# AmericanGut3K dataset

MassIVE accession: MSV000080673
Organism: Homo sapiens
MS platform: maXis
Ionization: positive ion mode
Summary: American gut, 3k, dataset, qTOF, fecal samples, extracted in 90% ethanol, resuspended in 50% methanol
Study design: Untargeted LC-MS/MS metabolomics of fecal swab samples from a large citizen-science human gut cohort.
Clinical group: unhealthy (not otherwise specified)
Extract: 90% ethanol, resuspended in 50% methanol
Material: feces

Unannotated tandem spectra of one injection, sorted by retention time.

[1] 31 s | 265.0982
+++ [> 40 %] | 175.028,193.038
++ [10–40 %] | 122.070,129.022,132.103,144.048,147.034,165.044,211.049,246.133
+ [≤ 10 %] | 86.095,95.057,98.060,115.004,115.036,123.075,133.107,148.036,154.103,161.012,176.032,177.008,193.009,194.041,200.132,228.123,256.932,263.096

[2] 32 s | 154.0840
+++ [> 40 %] | 110.033,119.054,128.059,154.083
++ [10–40 %] | 101.036,108.040,109.074,109.998,119.085,129.021,131.014,135.942,136.016

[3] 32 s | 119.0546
+++ [> 40 %] | 118.086
++ [10–40 %] | 119.051,119.090
+ [≤ 10 %] | 117.966,119.033

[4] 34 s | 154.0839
+++ [> 40 %] | 119.054,128.047,154.086
++ [10–40 %] | 92.032,98.028,112.085,129.025,135.058,136.011,137.082,145.011

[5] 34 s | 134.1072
+++ [> 40 %] | 87.100
++ [10–40 %] | 86.096
+ [≤ 10 %] | 88.104,134.107

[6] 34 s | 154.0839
+++ [> 40 %] | 83.059,108.016,110.034,111.037,119.054,128.061,131.984,131.997,136.016,136.040,136.063
++ [10–40 %] | 74.950,109.078

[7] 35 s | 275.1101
+++ [> 40 %] | 275.112
++ [10–40 %] | 132.100,149.031,204.891,230.135,248.148,249.154,258.099
+ [≤ 10 %] | 100.057,118.085,126.063,127.040,143.063,144.070,144.111,146.082,152.066,152.985,159.031,161.004,184.061,191.030,204.133,206.061,209.063,241.116,273.074,273.186

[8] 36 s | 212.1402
+++ [> 40 %] | 195.115,212.141
++ [10–40 %] | 125.072,167.119,196.115
+ [≤ 10 %] | 97.078,128.050,137.074,152.109,155.040,168.124,193.105

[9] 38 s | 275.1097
+++ [> 40 %] | 275.111
++ [10–40 %] | 86.096,149.032,258.136
+ [≤ 10 %] | 87.027,88.040,97.035,100.990,132.100,138.056,143.070,161.070,169.063,183.183,184.127,228.037,228.887,229.151,230.137,231.136,238.978,241.154,247.025,248.150,259.086

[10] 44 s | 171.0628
+++ [> 40 %] | 171.064
++ [10–40 %] | 84.960,88.950,102.971
+ [≤ 10 %] | 81.072,110.068,116.035,125.968,127.053,137.060,138.958,143.997,148.056,169.130

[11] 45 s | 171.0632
+++ [> 40 %] | 171.064
++ [10–40 %] | 84.962,98.095,126.107,162.092
+ [≤ 10 %] | 102.972,107.086,120.083,128.945,155.055

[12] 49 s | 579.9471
+++ [> 40 %] | 488.880
++ [10–40 %] | 185.098,329.018,332.962,372.845,386.852,387.839,489.880,579.946
+ [≤ 10 %] | 137.047,158.012,230.148,249.894,264.124,274.990,287.078,298.046,359.243,363.004,365.043,371.839,415.834,435.506,449.375,483.112,487.165,565.011,578.242

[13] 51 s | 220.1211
+++ [> 40 %] | 220.119
++ [10–40 %] | 130.964,132.045,147.028,148.063,190.992
+ [≤ 10 %] | 90.973,119.047,132.960,144.067,156.134,175.027,175.091,179.060,180.883,191.044,196.962

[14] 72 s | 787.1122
+++ [> 40 %] | 622.029
++ [10–40 %] | 540.006,623.039
+ [≤ 10 %] | 331.960,395.960,475.992,624.031

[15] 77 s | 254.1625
+++ [> 40 %] | 137.047,238.120,254.163
++ [10–40 %] | 167.119,195.113,212.142
+ [≤ 10 %] | 131.073,164.120,177.112,194.132,204.882,234.901,234.964,236.103,236.917,237.058,237.130,238.075

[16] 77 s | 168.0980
+++ [> 40 %] | 121.084
++ [10–40 %] | 120.081
+ [≤ 10 %] | 84.963,103.058,122.090,122.939,131.049,132.055,143.993,150.072

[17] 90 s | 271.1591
+++ [> 40 %] | 134.097
++ [10–40 %] | 91.054,135.099,236.100,252.134
+ [≤ 10 %] | 92.058,134.029,137.135,168.010,174.955,182.898,207.111,212.096,220.041,221.050,226.071,235.204,247.016,253.117

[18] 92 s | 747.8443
+++ [> 40 %] | 374.981,528.869,656.776,747.848
++ [10–40 %] | 129.052,381.817,384.848,411.847,501.876,529.867,644.011
+ [≤ 10 %] | 273.933,301.923,313.958,336.961,374.126,375.987,377.000,400.337,428.834,460.205,502.901,521.527,602.025,603.947,634.950,645.019,654.789

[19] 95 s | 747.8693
+++ [> 40 %] | 129.052,528.878
++ [10–40 %] | 149.046,301.933,374.983,375.981,381.821,390.062,391.023,402.911,416.432,422.786,439.429,472.821,480.872,497.471,501.892,529.880,533.877,644.012,656.776,705.981,746.053
+ [≤ 10 %] | 133.014,245.944,283.923,328.946,330.983

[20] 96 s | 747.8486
+++ [> 40 %] | 129.053,528.876,747.847
++ [10–40 %] | 273.934,301.930,374.985,381.821,501.883,529.880,656.782,657.787
+ [≤ 10 %] | 124.034,200.053,244.920,257.942,295.895,327.906,355.848,375.990,380.068,410.838,489.364,622.019,645.000,673.837,702.485,706.012,729.874

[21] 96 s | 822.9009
+++ [> 40 %] | 374.988,803.878
++ [10–40 %] | 196.121,300.952,313.049,315.951,321.129,388.991,407.016,414.826,449.026,451.839,500.887,528.875,529.867,543.890,557.924,560.902,575.933,591.931,602.911,603.929,622.019,656.778,730.826,780.632,822.894
+ [≤ 10 %] | 439.830

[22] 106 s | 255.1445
+++ [> 40 %] | 238.120
++ [10–40 %] | 122.059,167.113,195.113,197.123,239.124
+ [≤ 10 %] | 89.058,115.037,169.923,195.085,236.130,239.867,240.117

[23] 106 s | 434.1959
+++ [> 40 %] | 434.192
++ [10–40 %] | 127.089,222.013,323.198,416.188
+ [≤ 10 %] | 124.047,132.044,146.163,154.020,160.070,183.115,185.981,193.046,222.075,239.939,279.074,304.089,311.023,316.907,316.986,333.918,347.150,357.018,374.170,392.189,407.897,416.016

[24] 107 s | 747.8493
+++ [> 40 %] | 374.986,528.875,747.847
++ [10–40 %] | 129.054,273.934,284.929,301.932,411.838,501.889,529.870,656.789
+ [≤ 10 %] | 210.029,231.937,257.943,272.922,275.951,280.170,302.945,319.941,345.073,384.845,409.816,465.436,498.005,510.859,644.014,714.018,729.818

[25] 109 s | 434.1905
+++ [> 40 %] | 434.189
++ [10–40 %] | 169.100,201.072
+ [≤ 10 %] | 109.087,127.088,135.096,139.124,198.164,218.095,235.053,237.040,240.165,251.071,257.211,281.145,308.205,329.114,331.969,341.413,344.925,350.170,357.902,374.190,376.167,392.172,414.884,416.197,417.165

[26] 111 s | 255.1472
+++ [> 40 %] | 238.119
++ [10–40 %] | 195.113,239.123
+ [≤ 10 %] | 113.074,125.069,167.118,191.119,198.022,255.150

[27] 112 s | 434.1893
+++ [> 40 %] | 434.187
++ [10–40 %] | 169.100
+ [≤ 10 %] | 127.088,140.152,156.146,157.908,179.158,183.058,198.171,203.085,225.839,252.011,257.196,268.118,272.145,285.937,304.939,306.131,331.002,331.220,333.911,342.074,392.189,393.184,398.059,409.807,416.171,431.744

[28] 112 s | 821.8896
+++ [> 40 %] | 560.906,803.875,821.887
++ [10–40 %] | 117.053,273.930,374.982,431.009,449.018,451.827,455.246,469.831,500.890,528.874,603.915,622.031,656.803,694.983,715.755,730.843,804.877
+ [≤ 10 %] | 205.058,301.931,329.959,389.014,426.856,510.169,680.990,805.868

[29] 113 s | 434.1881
+++ [> 40 %] | 434.190
++ [10–40 %] | 169.097,201.069
+ [≤ 10 %] | 115.129,143.001,145.011,146.020,176.996,201.028,224.179,225.162,240.164,244.927,246.908,254.133,257.199,272.140,277.129,289.171,306.906,322.101,323.163,324.161,369.868,374.164,392.173,393.189,406.018

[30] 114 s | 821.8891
+++ [> 40 %] | 374.982,803.877,821.892
++ [10–40 %] | 357.954,435.011,449.011,501.880,514.862,528.876,560.899,591.935,602.906,622.019,626.794,639.770,652.978,656.791,730.808,779.886,804.878
+ [≤ 10 %] | 297.933,358.955,375.984,413.804,451.821,482.458,670.805,785.883

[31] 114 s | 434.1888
+++ [> 40 %] | 434.192
++ [10–40 %] | 201.067
+ [≤ 10 %] | 112.039,112.103,125.038,163.043,169.098,206.776,222.163,224.024,238.114,240.169,242.213,266.112,272.140,289.168,304.112,311.211,323.158,358.148,374.170,376.167,389.173,395.447,404.165,408.050,414.167,417.170

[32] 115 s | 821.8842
+++ [> 40 %] | 301.933,374.984,803.876,821.888
++ [10–40 %] | 274.934,297.948,362.982,403.034,404.234,413.807,424.320,426.841,449.014,451.828,500.876,512.891,528.875,560.895,602.912,626.788,639.756,640.790,652.982,656.793,657.829,730.825,779.869,804.872

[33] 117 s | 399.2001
+++ [> 40 %] | 399.202
++ [10–40 %] | 136.064,193.116,238.123,242.096
+ [≤ 10 %] | 87.080,157.060,168.086,239.102,243.100,246.078,247.022,248.928,258.062,276.085,278.096,286.917,293.176,295.085,309.967,310.008,324.116,340.147,350.956,359.993,371.004,381.153,397.377

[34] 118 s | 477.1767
+++ [> 40 %] | 477.178
++ [10–40 %] | 156.005,166.865,218.073,220.116,258.068,276.075,294.086,385.052,394.130,405.154,430.418
+ [≤ 10 %] | 129.004,154.085,201.998,205.070,221.095,256.132,265.059,278.087,293.122,297.009,301.905,385.146,410.849,430.861,439.937,459.183

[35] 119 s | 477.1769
+++ [> 40 %] | 276.073,477.175
++ [10–40 %] | 200.061,204.087,210.053,218.070,236.081,242.107,258.066,277.078,277.125,278.086,294.083,347.196,387.014,412.159,439.424,459.188,474.196
+ [≤ 10 %] | 127.998,133.112,164.025,255.143,308.087,334.097,347.103,365.889,460.167

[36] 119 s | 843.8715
+++ [> 40 %] | 843.866
++ [10–40 %] | 528.875,602.920,799.983,840.851
+ [≤ 10 %] | 113.081,118.062,203.098,275.918,327.922,426.855,448.000,487.935,490.954,501.844,528.178,529.947,540.015,548.042,574.933,643.922,646.277,673.926,694.956,714.153,745.449,841.355,841.878

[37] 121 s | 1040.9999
+++ [> 40 %] | 220.119,821.885
++ [10–40 %] | 184.097,374.983,528.877,560.906,575.917,803.876,822.906
+ [≤ 10 %] | 202.105,220.037,221.119,329.955,357.955,375.983,449.020,500.878,501.892,526.066,542.894,543.894,602.889,652.977,656.796,670.798,730.839,843.865,874.848

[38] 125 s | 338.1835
+++ [> 40 %] | 338.182
++ [10–40 %] | 171.033,195.113,207.056
+ [≤ 10 %] | 122.097,124.078,125.069,165.112,166.109,167.129,171.064,171.992,176.042,182.089,192.068,195.151,196.111,198.073,217.091,238.124,242.105,258.076,264.112,297.172,310.089,319.148,320.141,336.107

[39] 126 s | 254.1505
+++ [> 40 %] | 195.112
++ [10–40 %] | 125.075,194.102,208.103,212.143,239.149
+ [≤ 10 %] | 84.080,84.959,86.953,91.052,97.063,144.962,148.118,149.012,167.115,168.114,208.980,209.125,210.113,213.006,213.140,215.058,222.033,231.129,236.091,237.097,238.111,247.025

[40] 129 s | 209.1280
+++ [> 40 %] | 209.126
++ [10–40 %] | 149.061,193.131
+ [≤ 10 %] | 86.097,117.075,122.950,130.070,131.050,144.983,162.005,163.123,184.961,191.122,192.144,196.065,204.972

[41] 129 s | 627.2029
+++ [> 40 %] | 624.031
++ [10–40 %] | 245.939,623.028,625.039
+ [≤ 10 %] | 139.089,164.005,182.013,192.081,217.003,247.930,271.025,279.014,335.955,351.962,403.135,415.059,432.119,452.170,498.001,524.144,541.012,542.004,558.177,560.020,580.603,587.216,622.025,627.199

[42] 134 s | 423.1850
+++ [> 40 %] | 423.181
++ [10–40 %] | 261.135,341.113,421.115
+ [≤ 10 %] | 84.080,124.078,130.084,154.102,194.057,199.127,202.009,203.008,206.903,212.074,212.159,214.069,230.055,267.104,272.010,276.129,286.154,301.052,332.073,332.218,344.171,374.951,405.971,421.204

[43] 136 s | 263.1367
+++ [> 40 %] | 261.131
++ [10–40 %] | 263.135

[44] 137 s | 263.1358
+++ [> 40 %] | 261.133,263.134
+ [≤ 10 %] | 132.105,261.079

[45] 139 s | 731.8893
+++ [> 40 %] | 731.892
++ [10–40 %] | 164.072,245.087,254.949,295.026,297.047,337.979,340.912,356.912,367.088,408.966,409.822,412.401,435.819,438.924,454.917,497.830,508.899,526.897,603.978,659.163,667.936,668.432,715.409,722.877,723.902,723.943,729.452

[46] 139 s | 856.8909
+++ [> 40 %] | 775.865
++ [10–40 %] | 85.028,374.981,510.868,524.879,528.880,634.775,652.790,656.789,757.864,758.351,766.865,767.358,767.848,776.363,776.883
+ [≤ 10 %] | 92.066,356.978,370.993,384.431,407.838,486.879,500.870,579.750,614.776,626.780,730.844,803.880

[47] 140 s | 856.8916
+++ [> 40 %] | 652.791,766.861,775.866,776.365
++ [10–40 %] | 374.990,451.824,652.747,654.794,757.856,758.355,767.362,767.855,794.834,795.350
+ [≤ 10 %] | 85.026,99.044,235.096,311.944,422.856,455.822,596.766,634.782,638.781,653.796,729.833,743.849,754.872,776.881

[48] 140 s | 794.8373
+++ [> 40 %] | 794.840
++ [10–40 %] | 528.875,652.797,730.884,731.392
+ [≤ 10 %] | 215.996,257.945,339.875,370.990,387.933,440.788,452.949,456.914,485.798,510.870,517.847,551.709,602.838,619.937,634.776,635.810,656.789,657.876,685.351,712.918,725.848,731.868,778.843

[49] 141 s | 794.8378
+++ [> 40 %] | 794.836
++ [10–40 %] | 528.881,652.790,730.886
+ [≤ 10 %] | 166.867,278.941,330.964,411.833,422.853,432.941,435.919,436.831,480.832,485.802,498.840,503.816,510.863,524.876,542.901,576.864,600.392,605.741,620.834,634.791,664.352,726.841,731.376,731.895

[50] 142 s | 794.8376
+++ [> 40 %] | 794.836
++ [10–40 %] | 166.867,528.873,652.796,730.884,731.379
+ [≤ 10 %] | 301.929,310.969,350.959,411.832,422.852,431.025,440.505,453.930,498.856,503.805,505.826,546.822,582.770,584.838,605.733,626.775,634.769,653.785,656.800,664.337,725.852,731.887

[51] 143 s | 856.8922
+++ [> 40 %] | 652.798,775.869,794.845,795.343
++ [10–40 %] | 85.028,97.028,411.831,413.807,528.885,548.391,590.835,711.832,743.856,757.860,758.360,766.855,767.868,776.390,776.876
+ [≤ 10 %] | 145.048,235.085,469.839,500.880,510.869,600.405,648.354,767.360,787.360
